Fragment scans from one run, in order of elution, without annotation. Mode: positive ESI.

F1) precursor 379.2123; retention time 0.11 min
strong (>30%): 214.9536
medium (5-30%): 149.0227 154.9320 172.9421 196.9446 232.9637 256.9634 257.0016 258.9422 258.9654 274.9783 275.0109 276.9512 276.9787
weak (<5%): 318.9993 319.1526 337.0160

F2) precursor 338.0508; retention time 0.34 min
strong (>30%): 177.0429 179.0401
medium (5-30%): 71.0382 88.0643 232.0435 285.0469
weak (<5%): 73.0361 105.0897 230.0464 283.0490

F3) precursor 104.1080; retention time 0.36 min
strong (>30%): 58.0642 60.0798
medium (5-30%): 59.0717

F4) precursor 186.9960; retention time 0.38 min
strong (>30%): 104.9924
medium (5-30%): 112.8955 186.9956

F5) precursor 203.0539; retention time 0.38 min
strong (>30%): 120.9660
medium (5-30%): 104.9917 203.0531

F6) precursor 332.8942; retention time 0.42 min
strong (>30%): 136.9404 234.9176
medium (5-30%): 332.8934

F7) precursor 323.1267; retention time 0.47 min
strong (>30%): 96.9226 262.9824 323.1251
medium (5-30%): 104.9939 139.1194 166.9542 224.9839 263.0517 263.0894 265.1129

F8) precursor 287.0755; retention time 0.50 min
strong (>30%): 287.0753
medium (5-30%): 112.8924 157.0622 160.9670 201.0775 204.9631 204.9855 209.1345 226.9579 227.1396 242.9722 245.1252
weak (<5%): 95.0861 136.9388 227.1254 240.0955

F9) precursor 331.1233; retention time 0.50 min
strong (>30%): 104.9928 271.1024 331.1253
medium (5-30%): 121.1037 172.1036 278.2232 289.1158 296.2285
weak (<5%): 135.1141 156.1088 295.2345 313.1751 313.2457 314.2400

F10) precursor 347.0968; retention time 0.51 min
strong (>30%): 120.9663 287.0750 347.0973
weak (<5%): 329.2115

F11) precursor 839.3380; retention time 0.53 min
strong (>30%): 425.1362 453.1671
medium (5-30%): 839.3405

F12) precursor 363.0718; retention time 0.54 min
strong (>30%): 136.9407 303.0549
weak (<5%): 363.0730

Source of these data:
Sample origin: Rattus norvegicus
Material: plasma
Treatment: caloric restriction 40%
Time: 52 weeks of diet
Method: reversed phase LC-QTOF
Genotype: high capacity runner
Feeding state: Fed
Project: Metabolomics Workbench ST000758 - GNPS - Effects of caloric restriction in HCR/LCR rats
Tags: Metabolomics Workbench, ST000758, MS analysis
Accession: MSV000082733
